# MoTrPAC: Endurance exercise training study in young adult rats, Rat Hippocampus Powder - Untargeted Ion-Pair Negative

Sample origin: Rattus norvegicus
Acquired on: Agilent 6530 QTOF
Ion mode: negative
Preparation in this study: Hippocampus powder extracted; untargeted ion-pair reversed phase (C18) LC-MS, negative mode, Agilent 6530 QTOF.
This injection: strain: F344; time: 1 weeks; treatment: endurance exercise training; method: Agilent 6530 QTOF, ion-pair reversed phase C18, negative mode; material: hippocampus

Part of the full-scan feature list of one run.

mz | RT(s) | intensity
645.121 | 341 | 1.9e3
895.986 | 341 | 1.0e3
1096.027 | 341 | 9.5e2
380.031 | 342 | 3.9e3
115.004 | 342 | 1.7e3
721.963 | 342 | 1.6e3
738.202 | 343 | 2.6e3
647.137 | 343 | 2.3e3
699.039 | 343 | 1.0e3
111.009 | 343 | 9.8e2
1109.306 | 343 | 9.7e2
723.975 | 344 | 2.0e3
462.033 | 344 | 1.4e3
373.039 | 344 | 1.4e3
690.022 | 344 | 1.1e3
238.995 | 344 | 1.0e3
174.016 | 345 | 1.2e3
371.023 | 345 | 9.6e2
796.975 | 346 | 1.2e3
516.009 | 346 | 9.8e2
471.105 | 348 | 1.2e3
367.052 | 350 | 1.5e3
965.999 | 350 | 1.1e3
209.030 | 351 | 3.6e3
102.976 | 352 | 3.6e3
484.132 | 352 | 2.7e3
87.010 | 352 | 2.7e3
535.027 | 352 | 2.2e3
1135.335 | 352 | 2.1e3
522.108 | 352 | 1.7e3
59.014 | 352 | 1.4e3
540.121 | 352 | 1.4e3
310.203 | 352 | 1.0e3
147.030 | 353 | 3.8e3
1023.978 | 353 | 3.2e3
429.059 | 353 | 2.9e3
129.020 | 353 | 2.8e3
57.036 | 353 | 1.4e3
437.071 | 353 | 1.2e3
385.062 | 354 | 1.2e3
624.011 | 355 | 2.8e3
1112.021 | 355 | 1.3e3
564.780 | 355 | 1.2e3
484.090 | 355 | 1.2e3
737.954 | 355 | 1.0e3
989.277 | 355 | 9.6e2
541.789 | 356 | 3.5e3
1017.971 | 356 | 2.1e3
504.052 | 356 | 2.1e3
820.966 | 356 | 2.1e3
443.813 | 356 | 1.4e3
602.031 | 356 | 1.3e3
897.980 | 356 | 1.2e3
828.750 | 356 | 1.2e3
343.023 | 356 | 1.1e3
178.940 | 356 | 1.1e3
446.821 | 356 | 9.5e2
888.631 | 357 | 2.8e3
737.743 | 357 | 2.3e3
414.859 | 357 | 2.2e3
512.836 | 357 | 2.0e3
778.020 | 357 | 1.4e3
610.813 | 357 | 1.3e3
635.770 | 357 | 1.2e3
688.101 | 357 | 1.1e3
294.928 | 357 | 1.1e3
510.860 | 358 | 2.2e3
608.836 | 358 | 1.6e3
412.882 | 359 | 4.4e3
618.162 | 359 | 2.8e3
314.905 | 359 | 2.4e3
716.139 | 359 | 2.3e3
804.789 | 359 | 1.0e3
526.825 | 360 | 4.2e3
428.848 | 360 | 2.3e3
836.097 | 360 | 2.0e3
800.003 | 360 | 1.5e3
216.928 | 360 | 1.2e3
388.065 | 360 | 1.2e3
858.703 | 360 | 9.4e2
956.677 | 361 | 1.6e3
842.737 | 362 | 4.0e3
728.794 | 362 | 2.7e3
940.718 | 362 | 1.0e3
646.784 | 364 | 2.3e3
864.719 | 365 | 2.4e3
434.865 | 365 | 2.1e3
548.808 | 365 | 1.1e3
750.775 | 366 | 1.7e3
611.145 | 366 | 1.4e3
652.800 | 367 | 1.5e3
962.696 | 367 | 1.4e3
848.754 | 367 | 1.3e3
553.139 | 367 | 1.1e3
124.992 | 368 | 1.7e3
136.892 | 369 | 4.2e3
688.877 | 370 | 1.1e3
476.959 | 371 | 2.7e3
694.893 | 371 | 2.3e3
574.935 | 371 | 2.1e3
596.917 | 371 | 1.5e3
808.837 | 371 | 1.4e3
906.811 | 371 | 1.2e3
716.875 | 372 | 1.2e3
378.982 | 372 | 1.2e3
485.100 | 372 | 9.7e2
736.987 | 373 | 3.4e3
856.947 | 373 | 3.1e3
520.056 | 373 | 2.9e3
357.000 | 373 | 2.4e3
814.852 | 373 | 1.5e3
1040.985 | 373 | 1.5e3
850.930 | 373 | 1.3e3
1012.983 | 373 | 1.3e3
928.796 | 373 | 1.2e3
792.872 | 373 | 1.2e3
1090.848 | 373 | 1.2e3
836.836 | 373 | 9.8e2
872.910 | 373 | 9.5e2
758.970 | 374 | 3.1e3
921.023 | 374 | 2.8e3
1018.999 | 374 | 2.0e3
779.081 | 374 | 1.8e3
970.890 | 374 | 1.7e3
976.904 | 374 | 1.5e3
878.928 | 374 | 1.3e3
1068.864 | 374 | 9.6e2
1061.092 | 375 | 3.1e3
899.041 | 375 | 1.7e3
1083.077 | 375 | 1.5e3
752.954 | 375 | 1.2e3
1034.967 | 375 | 9.6e2
1181.050 | 375 | 9.4e2
135.895 | 376 | 1.8e3
958.972 | 376 | 1.2e3
259.023 | 377 | 4.3e3
153.869 | 377 | 1.4e3
1132.940 | 377 | 1.0e3
640.013 | 377 | 1.0e3
654.977 | 377 | 9.9e2
521.059 | 378 | 1.5e3
197.809 | 379 | 1.2e3
195.811 | 380 | 1.2e3
1138.957 | 380 | 1.2e3
541.034 | 381 | 2.7e3
660.993 | 382 | 1.2e3
187.042 | 383 | 9.5e2
243.968 | 384 | 1.6e3
1011.030 | 389 | 3.8e3
489.044 | 389 | 1.4e3
229.012 | 389 | 9.5e2
328.938 | 390 | 1.3e3
419.049 | 391 | 2.1e3
549.062 | 392 | 2.5e3
406.317 | 392 | 1.7e3
579.074 | 393 | 1.6e3
358.949 | 393 | 1.3e3
501.052 | 393 | 1.2e3
483.050 | 394 | 1.6e3
807.084 | 394 | 1.1e3
371.036 | 394 | 9.9e2
89.025 | 395 | 4.1e3
541.035 | 395 | 2.1e3
425.065 | 395 | 1.2e3
531.064 | 395 | 1.2e3
780.956 | 396 | 1.0e3
346.296 | 396 | 9.4e2
59.015 | 397 | 9.6e2
611.143 | 397 | 9.6e2
319.044 | 398 | 1.1e3
116.928 | 398 | 1.1e3
453.020 | 400 | 2.6e3
550.996 | 400 | 1.9e3
907.042 | 400 | 1.4e3
477.017 | 401 | 2.5e3
491.056 | 401 | 2.1e3
647.014 | 401 | 1.5e3
866.938 | 401 | 1.5e3
1036.964 | 401 | 1.3e3
461.048 | 401 | 1.3e3
938.983 | 401 | 1.3e3
401.026 | 401 | 1.2e3
776.932 | 401 | 9.7e2
259.023 | 402 | 4.0e3
754.954 | 402 | 1.9e3
1110.995 | 402 | 1.7e3
1007.008 | 402 | 1.6e3
1079.054 | 402 | 1.6e3
985.024 | 402 | 1.5e3
713.050 | 402 | 1.4e3
492.981 | 402 | 1.2e3
841.012 | 402 | 1.1e3
819.027 | 403 | 4.2e3
472.063 | 403 | 3.3e3
1185.036 | 403 | 2.8e3
1194.997 | 403 | 2.7e3
1075.037 | 403 | 2.6e3
940.974 | 403 | 2.5e3
1013.024 | 403 | 2.4e3
1179.019 | 403 | 2.3e3
